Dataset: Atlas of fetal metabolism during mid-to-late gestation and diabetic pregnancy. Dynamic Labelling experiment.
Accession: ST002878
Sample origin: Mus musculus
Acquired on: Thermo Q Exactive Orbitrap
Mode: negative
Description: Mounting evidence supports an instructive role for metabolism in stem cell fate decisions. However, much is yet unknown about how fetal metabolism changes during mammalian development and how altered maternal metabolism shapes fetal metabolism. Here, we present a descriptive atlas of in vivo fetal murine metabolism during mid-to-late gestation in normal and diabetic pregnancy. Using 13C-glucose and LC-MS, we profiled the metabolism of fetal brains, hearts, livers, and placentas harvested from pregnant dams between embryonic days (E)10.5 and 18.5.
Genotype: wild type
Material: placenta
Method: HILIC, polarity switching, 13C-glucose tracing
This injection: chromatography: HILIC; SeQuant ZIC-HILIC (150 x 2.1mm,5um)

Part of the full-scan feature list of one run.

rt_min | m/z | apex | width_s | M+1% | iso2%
13.99 | 210.9128 | 9.4e3 | 97 | - | -
14.04 | 105.9346 | 3.7e4 | 21 | - | -
14.04 | 454.8369 | 1.7e4 | 110 | - | -
14.04 | 452.7997 | 1.3e4 | 107 | - | -
14.04 | 352.8409 | 1.1e4 | 110 | - | -
14.04 | 354.9033 | 1.0e4 | 87 | - | -
14.04 | 419.8575 | 9.9e3 | 38 | - | -
14.04 | 221.0810 | 9.4e3 | 44 | - | -
14.04 | 447.9950 | 9.2e3 | 48 | - | -
14.10 | 536.7838 | 1.1e4 | 87 | - | -
14.10 | 214.9255 | 1.1e4 | 83 | - | -
14.10 | 518.8181 | 1.0e4 | 63 | - | -
14.16 | 154.9584 | 1.3e5 | 176 | - | -
14.16 | 220.9352 | 8.0e4 | 246 | - | -
14.16 | 414.8440 | 6.4e4 | 114 | 25 | -
14.16 | 296.8750 | 2.4e4 | 120 | - | -
14.16 | 370.8512 | 1.7e4 | 97 | - | -
14.22 | 172.9689 | 7.3e4 | 183 | - | -
14.22 | 232.9359 | 5.5e4 | 146 | - | -
14.22 | 234.9319 | 3.0e4 | 140 | - | -
14.22 | 315.8844 | 2.6e4 | 124 | - | -
14.22 | 172.9278 | 1.8e4 | 139 | - | -
14.22 | 255.9179 | 1.5e4 | 124 | - | -
14.22 | 270.8928 | 1.1e4 | 66 | - | -
14.27 | 436.8261 | 4.8e4 | 117 | - | -
14.27 | 321.8944 | 1.5e4 | 162 | - | -
14.27 | 252.9438 | 1.3e4 | 126 | - | -
14.27 | 222.9258 | 1.2e4 | 117 | - | -
14.27 | 386.1809 | 1.0e4 | 21 | - | -
14.27 | 438.8242 | 9.6e3 | 21 | - | -
14.34 | 336.8672 | 8.2e4 | 124 | - | -
14.34 | 492.7922 | 8.9e3 | 27 | - | -
14.39 | 254.9183 | 1.3e5 | 130 | - | -
14.39 | 354.8773 | 5.7e4 | 124 | - | -
14.39 | 327.9843 | 2.0e4 | 127 | - | -
14.39 | 337.8664 | 1.5e4 | 121 | - | -
14.39 | 172.9489 | 1.1e4 | 17 | - | -
14.45 | 290.0286 | 3.9e4 | 150 | - | -
14.45 | 332.8955 | 2.4e4 | 117 | - | -
14.45 | 460.8459 | 2.2e4 | 127 | - | -
14.45 | 220.8862 | 2.0e4 | 121 | - | -
14.45 | 392.8339 | 1.8e4 | 80 | - | -
14.45 | 316.8814 | 1.7e4 | 130 | - | -
14.45 | 437.8256 | 1.5e4 | 120 | - | -
14.45 | 280.8816 | 1.1e4 | 120 | - | -
14.45 | 83.0237 | 9.7e3 | 41 | - | -
14.45 | 328.1676 | 8.7e3 | 20 | - | -
14.50 | 194.9511 | 5.5e4 | 134 | - | -
14.50 | 260.9283 | 3.4e4 | 147 | - | -
14.50 | 360.8869 | 3.3e4 | 137 | - | -
14.50 | 393.9556 | 2.1e4 | 127 | - | -
14.50 | 260.8790 | 1.4e4 | 55 | - | -
14.50 | 442.8324 | 1.3e4 | 48 | - | -
14.50 | 422.8419 | 1.0e4 | 107 | - | -
14.50 | 119.0336 | 9.9e3 | 65 | - | -
14.50 | 417.1788 | 9.7e3 | 24 | - | -
14.56 | 376.8594 | 7.7e4 | 86 | 15 | -
14.56 | 294.9107 | 4.4e4 | 96 | - | -
14.56 | 276.9005 | 3.0e4 | 100 | - | -
14.56 | 476.8184 | 2.6e4 | 111 | - | -
14.56 | 520.8096 | 1.8e4 | 114 | - | -
14.56 | 542.7906 | 1.6e4 | 45 | - | -
14.56 | 326.8506 | 1.5e4 | 58 | - | -
14.56 | 206.9104 | 1.4e4 | 137 | - | -
14.56 | 137.0231 | 1.0e4 | 134 | - | -
14.61 | 204.9122 | 1.8e5 | 157 | - | -
14.61 | 312.0105 | 1.0e5 | 157 | - | -
14.61 | 234.9439 | 3.2e4 | 53 | - | -
14.61 | 176.9404 | 3.1e4 | 127 | - | -
14.61 | 198.9355 | 2.3e4 | 166 | - | -
14.61 | 385.8600 | 1.6e4 | 100 | - | -
14.61 | 498.7990 | 1.5e4 | 55 | - | -
14.61 | 433.9481 | 1.4e4 | 117 | - | -
14.61 | 259.9318 | 9.0e3 | 117 | - | -
14.61 | 444.8227 | 9.0e3 | 17 | - | -
14.61 | 340.8671 | 8.9e3 | 17 | - | -
14.67 | 244.9049 | 1.8e5 | 74 | - | -
14.67 | 377.9818 | 8.7e4 | 67 | - | -
14.67 | 224.9148 | 6.3e4 | 166 | - | -
14.67 | 316.8926 | 3.0e4 | 47 | - | -
14.67 | 321.0106 | 2.8e4 | 157 | - | -
14.67 | 282.9105 | 2.3e4 | 47 | - | -
14.67 | 343.8696 | 2.1e4 | 43 | - | -
14.67 | 426.8581 | 1.9e4 | 33 | - | -
14.67 | 290.8875 | 1.4e4 | 14 | - | -
14.67 | 246.9031 | 1.4e4 | 71 | - | -
14.67 | 362.8772 | 1.3e4 | 44 | - | -
14.67 | 499.9199 | 1.2e4 | 37 | - | -
14.67 | 235.1328 | 1.2e4 | 154 | - | -
14.67 | 366.8428 | 1.2e4 | 44 | - | -
14.67 | 348.8815 | 1.1e4 | 24 | - | -
14.73 | 264.9077 | 3.9e4 | 57 | - | -
14.73 | 382.8640 | 3.7e4 | 43 | - | -
14.73 | 482.8240 | 3.2e4 | 50 | - | -
14.73 | 253.9055 | 2.6e4 | 60 | - | -
14.73 | 361.0031 | 2.0e4 | 47 | - | -
14.73 | 426.9744 | 1.9e4 | 43 | - | -
14.73 | 342.8719 | 1.7e4 | 50 | - | -
14.73 | 238.9283 | 1.7e4 | 50 | - | -
14.73 | 220.9175 | 1.6e4 | 47 | - | -
14.73 | 604.7631 | 1.3e4 | 20 | - | -
14.73 | 582.7835 | 1.2e4 | 20 | - | -
14.73 | 194.0812 | 1.1e4 | 154 | - | -
14.73 | 323.8737 | 1.1e4 | 20 | - | -
14.73 | 384.8572 | 1.0e4 | 20 | - | -
14.73 | 114.0183 | 9.4e3 | 124 | - | -
14.78 | 483.9457 | 5.3e4 | 50 | - | -
14.78 | 450.8284 | 2.3e4 | 37 | - | -
14.78 | 396.8502 | 2.2e4 | 27 | - | -
14.78 | 246.8972 | 1.9e4 | 43 | - | -
14.78 | 292.1912 | 1.9e4 | 229 | - | -
14.78 | 363.8659 | 1.7e4 | 37 | - | -
14.78 | 429.8364 | 1.6e4 | 27 | - | -
14.78 | 469.8287 | 1.4e4 | 13 | - | -
14.78 | 466.9670 | 1.4e4 | 40 | - | -
14.78 | 180.9249 | 1.3e4 | 40 | - | -
14.78 | 504.8031 | 1.3e4 | 17 | - | -
14.78 | 216.9333 | 1.2e4 | 64 | - | -
14.78 | 548.7957 | 1.0e4 | 14 | - | -
14.78 | 605.8837 | 1.0e4 | 34 | - | -
14.78 | 122.0315 | 9.3e3 | 173 | - | -
14.84 | 417.9743 | 7.2e4 | 50 | - | -
14.84 | 304.9001 | 4.3e4 | 50 | - | -
14.84 | 523.9381 | 4.2e4 | 47 | - | -
14.84 | 370.8714 | 4.1e4 | 47 | - | -
14.84 | 359.8690 | 3.9e4 | 40 | - | -
14.84 | 556.7931 | 3.2e4 | 40 | - | -
14.84 | 355.8782 | 2.3e4 | 27 | - | -
14.84 | 300.9157 | 2.1e4 | 43 | - | -
14.84 | 449.8332 | 1.8e4 | 30 | - | -
14.84 | 166.0605 | 1.6e4 | 43 | - | -
14.84 | 485.8223 | 1.5e4 | 23 | - | -
14.84 | 512.8303 | 1.5e4 | 27 | - | -
14.84 | 460.8241 | 1.4e4 | 17 | - | -
14.84 | 417.8443 | 1.4e4 | 33 | - | -
14.84 | 445.8446 | 1.3e4 | 17 | - | -
14.84 | 610.7678 | 1.2e4 | 23 | - | -
14.84 | 346.8722 | 1.1e4 | 20 | - | -
14.84 | 570.7767 | 1.0e4 | 20 | - | -
14.84 | 207.9523 | 9.0e3 | 33 | - | -
14.89 | 310.8768 | 1.8e5 | 53 | - | -
14.89 | 434.8537 | 7.1e4 | 43 | - | -
14.89 | 120.9951 | 2.5e4 | 50 | - | -
14.89 | 352.8611 | 1.9e4 | 27 | - | -
14.89 | 554.8018 | 1.8e4 | 33 | - | -
14.89 | 94.9824 | 1.8e4 | 67 | - | -
14.89 | 446.8361 | 1.7e4 | 30 | - | -
14.89 | 388.8631 | 1.6e4 | 33 | - | -
14.89 | 513.8059 | 1.4e4 | 30 | - | -
14.89 | 322.8923 | 1.4e4 | 54 | - | -
14.89 | 330.8793 | 1.3e4 | 37 | - | -
14.89 | 228.9425 | 1.3e4 | 20 | - | -
14.89 | 656.7530 | 1.3e4 | 30 | - | -
14.89 | 312.8749 | 1.2e4 | 47 | - | -
14.89 | 335.8824 | 1.2e4 | 30 | - | -
14.89 | 381.8719 | 1.1e4 | 20 | - | -
14.95 | 350.8691 | 1.8e5 | 47 | - | -
14.95 | 589.9098 | 4.8e4 | 43 | - | -
14.95 | 286.8897 | 2.3e4 | 40 | - | -
14.95 | 534.8124 | 2.3e4 | 43 | - | -
14.95 | 406.8797 | 2.1e4 | 36 | - | -
14.95 | 472.8322 | 2.1e4 | 26 | - | -
14.95 | 411.8624 | 2.0e4 | 26 | - | -
14.95 | 564.7892 | 1.8e4 | 33 | - | -
14.95 | 422.8567 | 1.7e4 | 33 | - | -
14.95 | 132.0553 | 1.4e4 | 58 | - | -
14.95 | 476.8356 | 1.4e4 | 30 | - | -
15.01 | 540.8180 | 6.2e4 | 43 | - | -
15.01 | 646.7827 | 3.9e4 | 40 | - | -
15.01 | 417.8607 | 2.8e4 | 36 | - | -
15.01 | 448.8364 | 2.6e4 | 43 | - | -
15.01 | 391.8664 | 2.5e4 | 33 | - | -
15.01 | 558.8001 | 2.0e4 | 30 | - | -
15.01 | 432.8141 | 1.4e4 | 37 | - | -
15.01 | 236.1238 | 1.4e4 | 212 | - | -
15.01 | 328.8887 | 1.3e4 | 43 | - | -
15.06 | 474.8464 | 4.7e4 | 40 | - | -
15.06 | 331.8928 | 3.8e4 | 40 | - | -
15.06 | 452.8361 | 2.5e4 | 33 | - | -
15.06 | 465.8329 | 2.2e4 | 40 | - | -
15.06 | 662.7566 | 2.2e4 | 36 | - | -
15.06 | 458.8245 | 2.1e4 | 33 | - | -
15.06 | 596.7841 | 1.9e4 | 33 | - | -
15.06 | 210.0798 | 1.7e4 | 40 | - | -
15.06 | 338.8839 | 1.7e4 | 30 | - | -
15.06 | 425.8487 | 1.4e4 | 43 | - | -
15.06 | 366.8871 | 1.3e4 | 33 | - | -
15.06 | 409.3564 | 1.3e4 | 26 | - | -
15.06 | 441.8460 | 1.3e4 | 30 | - | -
15.06 | 595.7826 | 1.2e4 | 17 | - | -
15.06 | 178.0532 | 1.2e4 | 33 | - | -
15.06 | 630.7734 | 1.1e4 | 23 | - | -
15.11 | 416.8404 | 2.0e5 | 40 | - | -
15.11 | 456.8332 | 1.2e5 | 43 | - | -
15.11 | 562.7967 | 5.7e4 | 40 | - | -
15.11 | 436.8435 | 4.7e4 | 43 | - | -
15.11 | 629.9023 | 3.9e4 | 40 | - | -
15.11 | 488.8273 | 3.3e4 | 40 | - | -
15.11 | 670.7550 | 2.4e4 | 26 | - | -
15.11 | 648.7650 | 2.0e4 | 30 | - | -
15.11 | 373.8841 | 1.9e4 | 26 | - | -
15.11 | 298.9068 | 1.7e4 | 26 | - | -
15.11 | 340.9081 | 1.6e4 | 36 | - | -
15.11 | 418.8387 | 1.6e4 | 30 | - | -
15.11 | 385.3755 | 1.4e4 | 30 | - | -
15.11 | 424.8515 | 1.3e4 | 16 | - | -
15.11 | 801.8381 | 1.3e4 | 30 | - | -
15.11 | 549.7955 | 1.3e4 | 33 | - | -
15.11 | 528.8195 | 1.1e4 | 16 | - | -
15.17 | 522.8037 | 6.8e4 | 40 | - | -
15.17 | 351.8889 | 4.6e4 | 40 | - | -
15.17 | 695.8739 | 2.8e4 | 36 | - | -
15.17 | 428.8535 | 2.0e4 | 26 | - | -
15.17 | 419.8504 | 1.7e4 | 30 | - | -
15.17 | 538.8048 | 1.6e4 | 26 | - | -
15.17 | 346.9132 | 1.5e4 | 30 | - | -
15.17 | 505.8234 | 1.5e4 | 33 | - | -
15.17 | 493.8100 | 1.3e4 | 33 | - | -
15.17 | 571.7963 | 1.2e4 | 23 | - | -
15.22 | 384.8748 | 9.1e4 | 36 | - | -
15.22 | 628.7685 | 6.9e4 | 36 | - | -
15.22 | 355.8712 | 6.7e4 | 40 | - | -
15.22 | 734.7328 | 4.2e4 | 36 | - | -
15.22 | 668.7620 | 3.5e4 | 40 | - | -
15.22 | 404.8708 | 3.4e4 | 39 | - | -
15.22 | 774.7263 | 2.3e4 | 30 | - | -
15.22 | 594.7930 | 2.1e4 | 33 | - | -
15.22 | 591.7863 | 1.9e4 | 26 | - | -
15.22 | 647.7705 | 1.6e4 | 20 | - | -
15.22 | 139.9742 | 1.5e4 | 253 | - | -
15.22 | 600.7977 | 1.3e4 | 16 | - | -
15.22 | 431.8575 | 1.3e4 | 26 | - | -
15.22 | 530.8164 | 1.2e4 | 13 | - | -
15.28 | 408.8533 | 1.1e5 | 33 | 16 | -
15.28 | 840.6972 | 8.1e4 | 36 | - | -
15.28 | 640.7777 | 7.4e4 | 36 | 57 | -
15.28 | 375.8676 | 6.6e4 | 36 | - | -
15.28 | 587.7959 | 6.3e4 | 26 | - | -
15.28 | 946.6610 | 5.6e4 | 33 | - | -
15.28 | 478.8564 | 3.0e4 | 30 | - | -
15.28 | 438.8638 | 2.8e4 | 43 | - | -
15.28 | 588.7895 | 2.5e4 | 46 | - | -
15.28 | 396.8610 | 2.2e4 | 33 | - | -
15.28 | 449.8429 | 2.2e4 | 26 | - | -
15.28 | 555.8030 | 2.0e4 | 43 | - | -
15.28 | 412.8844 | 2.0e4 | 36 | - | -
15.28 | 461.8372 | 2.0e4 | 33 | - | -
15.28 | 403.8735 | 2.0e4 | 20 | - | -
15.28 | 101.9795 | 1.9e4 | 40 | - | -
15.28 | 376.8641 | 1.9e4 | 20 | - | -
15.28 | 880.6899 | 1.6e4 | 33 | - | -
15.28 | 860.6983 | 1.6e4 | 33 | - | -
15.28 | 986.6545 | 1.6e4 | 26 | - | -
15.28 | 117.0656 | 1.4e4 | 295 | - | -
15.28 | 84.0077 | 1.3e4 | 286 | - | -
15.33 | 567.7997 | 5.8e4 | 23 | - | -
15.33 | 726.7448 | 5.1e4 | 13 | - | -
15.33 | 746.7425 | 5.0e4 | 20 | 36 | -
15.33 | 386.8797 | 3.1e4 | 13 | - | -
15.33 | 103.4105 | 2.7e4 | 20 | - | -
15.33 | 608.7871 | 1.9e4 | 33 | - | -
15.33 | 800.7187 | 1.5e4 | 26 | - | -
15.39 | 758.7514 | 1.6e5 | 33 | - | -
15.39 | 970.6791 | 1.3e5 | 30 | - | -
15.39 | 526.8266 | 1.0e5 | 26 | - | -
15.39 | 864.7155 | 9.7e4 | 30 | - | -
15.39 | 666.2784 | 8.0e4 | 23 | 74 | -
15.39 | 696.7681 | 5.8e4 | 23 | - | -
15.39 | 710.2691 | 5.8e4 | 16 | - | -
15.39 | 580.3106 | 5.3e4 | 26 | - | -
15.39 | 873.7086 | 5.1e4 | 23 | 100 | -
15.39 | 91.6375 | 4.9e4 | 20 | - | -
15.39 | 951.1853 | 4.9e4 | 20 | - | -
15.39 | 895.6996 | 4.7e4 | 20 | - | -
15.39 | 845.2207 | 4.7e4 | 23 | 85 | -
15.39 | 701.7800 | 3.9e4 | 26 | - | -
15.39 | 79.8630 | 3.7e4 | 20 | - | -
15.39 | 816.2337 | 3.7e4 | 23 | - | -
15.39 | 838.3883 | 3.6e4 | 17 | - | -
15.39 | 683.7726 | 2.6e4 | 13 | - | -
15.39 | 73.9762 | 2.2e4 | 16 | - | -
15.39 | 914.6996 | 2.0e4 | 13 | - | -
15.44 | 908.7000 | 1.7e5 | 23 | - | -
15.44 | 860.0441 | 1.5e5 | 23 | - | -
15.44 | 838.0538 | 1.5e5 | 20 | - | -
15.44 | 950.6828 | 1.4e5 | 23 | - | -
15.44 | 895.3652 | 1.4e5 | 23 | - | -
15.44 | 802.7330 | 1.3e5 | 23 | - | -
15.44 | 983.6686 | 1.3e5 | 20 | 28 | -
15.44 | 873.3752 | 1.2e5 | 23 | - | -
15.44 | 789.4013 | 1.2e5 | 23 | - | -
15.44 | 453.8488 | 1.1e5 | 30 | - | -
15.44 | 683.4371 | 1.0e5 | 23 | - | -
15.44 | 162.9507 | 9.2e4 | 16 | - | -
15.44 | 754.0798 | 8.9e4 | 23 | - | -
15.44 | 767.4107 | 8.0e4 | 23 | - | -
15.44 | 719.2606 | 7.3e4 | 23 | 104 | -
15.44 | 732.0895 | 7.3e4 | 23 | - | -
15.44 | 898.2028 | 7.2e4 | 17 | 74 | -
15.44 | 686.2742 | 7.0e4 | 23 | 71 | -
15.44 | 966.0076 | 6.7e4 | 20 | - | -
15.44 | 944.0173 | 6.4e4 | 20 | - | -
15.44 | 792.2388 | 6.3e4 | 23 | 73 | -
15.44 | 825.2241 | 6.2e4 | 23 | - | -
15.44 | 739.2561 | 6.0e4 | 23 | 68 | -
15.44 | 772.2424 | 5.7e4 | 23 | 81 | -
15.44 | 931.1880 | 5.6e4 | 20 | 144 | -
15.44 | 979.3383 | 5.5e4 | 20 | - | -
15.44 | 560.3144 | 5.4e4 | 26 | 73 | -
15.44 | 878.2064 | 5.1e4 | 20 | 92 | -
15.44 | 690.2729 | 4.8e4 | 20 | - | -
15.44 | 134.9841 | 4.6e4 | 30 | - | -
15.44 | 860.3780 | 4.4e4 | 17 | - | -
15.44 | 767.7492 | 4.2e4 | 20 | - | -
15.44 | 754.4148 | 4.1e4 | 17 | - | -
15.44 | 796.2370 | 4.1e4 | 23 | - | -
15.44 | 902.2005 | 4.1e4 | 20 | - | -
15.44 | 909.0304 | 3.9e4 | 20 | - | -
15.44 | 825.0574 | 3.8e4 | 20 | - | -
15.44 | 789.7354 | 3.8e4 | 20 | - | -
15.44 | 979.6755 | 3.4e4 | 16 | - | -
15.44 | 984.1708 | 3.3e4 | 17 | 110 | -
15.44 | 400.8940 | 2.8e4 | 26 | - | -
15.44 | 803.4002 | 2.8e4 | 17 | - | -
15.44 | 719.0931 | 2.7e4 | 20 | - | -
15.44 | 768.0789 | 2.4e4 | 17 | - | -
15.44 | 527.3283 | 1.9e4 | 23 | - | -
15.44 | 89.0414 | 1.8e4 | 364 | - | -
15.50 | 187.9540 | 1.6e5 | 16 | - | -
15.50 | 228.9428 | 1.6e5 | 16 | - | -
15.50 | 256.9259 | 1.5e5 | 16 | - | -
15.50 | 228.9402 | 1.3e5 | 16 | - | -
15.50 | 134.9717 | 1.3e5 | 23 | - | -
15.50 | 162.9648 | 1.2e5 | 16 | - | -
15.50 | 122.9709 | 1.2e5 | 16 | - | -
15.50 | 326.9166 | 1.0e5 | 16 | - | -
15.50 | 401.3685 | 9.7e4 | 33 | - | -
15.50 | 227.9469 | 9.2e4 | 16 | - | -
15.50 | 399.8826 | 9.0e4 | 16 | - | -
15.50 | 555.8233 | 9.0e4 | 30 | - | -
15.50 | 613.2960 | 8.2e4 | 26 | - | -
15.50 | 124.0001 | 8.2e4 | 16 | - | -
15.50 | 204.9693 | 8.0e4 | 16 | - | -
15.50 | 368.3825 | 7.9e4 | 30 | - | -
15.50 | 270.9416 | 7.2e4 | 16 | - | -
15.50 | 595.8159 | 6.7e4 | 27 | - | -
15.50 | 200.9562 | 6.4e4 | 23 | - | -
15.50 | 314.8993 | 6.2e4 | 30 | - | -
15.50 | 306.9209 | 5.7e4 | 56 | - | -
15.50 | 743.2549 | 5.4e4 | 23 | - | -
15.50 | 392.8895 | 5.4e4 | 20 | - | -
15.50 | 302.9190 | 5.2e4 | 13 | - | -
15.50 | 220.9522 | 5.1e4 | 13 | - | -
15.50 | 296.9182 | 4.4e4 | 16 | - | -
15.50 | 922.1981 | 4.3e4 | 20 | - | -
15.50 | 763.2512 | 4.1e4 | 20 | 116 | -
15.50 | 147.9614 | 3.7e4 | 16 | - | -
15.50 | 140.9810 | 3.5e4 | 20 | - | -
15.50 | 661.7862 | 3.2e4 | 30 | - | -
15.50 | 100.9877 | 2.7e4 | 24 | - | -
15.50 | 468.8535 | 2.5e4 | 23 | - | -
15.50 | 957.1776 | 2.5e4 | 13 | - | -
15.50 | 81.9896 | 2.5e4 | 16 | - | -
15.50 | 84.9893 | 2.2e4 | 16 | - | -
15.50 | 295.4045 | 2.2e4 | 26 | - | -
15.50 | 91.6365 | 2.2e4 | 30 | - | -
15.50 | 825.3906 | 2.0e4 | 20 | - | -
15.55 | 82.9732 | 1.8e5 | 16 | - | -
15.55 | 489.8519 | 1.7e5 | 26 | 37 | -
15.55 | 293.9189 | 1.6e5 | 16 | - | -
15.55 | 359.8912 | 1.3e5 | 20 | - | -
15.55 | 633.2928 | 1.1e5 | 23 | - | -
15.55 | 348.3863 | 1.0e5 | 30 | 65 | -
15.55 | 190.9537 | 8.3e4 | 16 | - | -
15.55 | 100.0002 | 8.1e4 | 16 | - | -
15.55 | 74.9950 | 7.4e4 | 16 | - | -
15.55 | 163.9926 | 7.4e4 | 16 | - | -
15.55 | 266.9284 | 7.0e4 | 60 | - | -
15.55 | 255.9419 | 5.9e4 | 16 | - | -
15.55 | 362.8902 | 5.5e4 | 20 | - | -
15.55 | 240.9488 | 5.3e4 | 23 | - | -
15.55 | 372.8923 | 5.2e4 | 53 | - | -
15.55 | 182.9874 | 4.5e4 | 23 | - | -
15.55 | 199.9541 | 4.3e4 | 16 | - | -
15.55 | 131.9665 | 4.2e4 | 16 | - | -
15.55 | 484.8487 | 3.6e4 | 17 | - | -
15.55 | 896.0345 | 3.6e4 | 20 | - | -
15.55 | 654.7882 | 3.4e4 | 17 | - | -
15.55 | 183.0237 | 3.4e4 | 13 | - | -
15.55 | 465.8540 | 3.4e4 | 20 | - | -
15.55 | 869.2168 | 2.9e4 | 20 | - | -
15.55 | 158.9874 | 2.7e4 | 13 | - | -
15.55 | 109.9846 | 2.5e4 | 70 | - | -
15.55 | 224.0820 | 1.5e4 | 219 | - | -
15.61 | 318.9214 | 1.8e5 | 17 | - | -
15.61 | 384.8930 | 1.8e5 | 13 | - | -
15.61 | 424.8856 | 9.8e4 | 13 | - | -
15.61 | 624.8037 | 9.5e4 | 13 | - | -
15.61 | 252.9496 | 7.7e4 | 13 | - | -
15.61 | 261.9500 | 7.2e4 | 13 | - | -
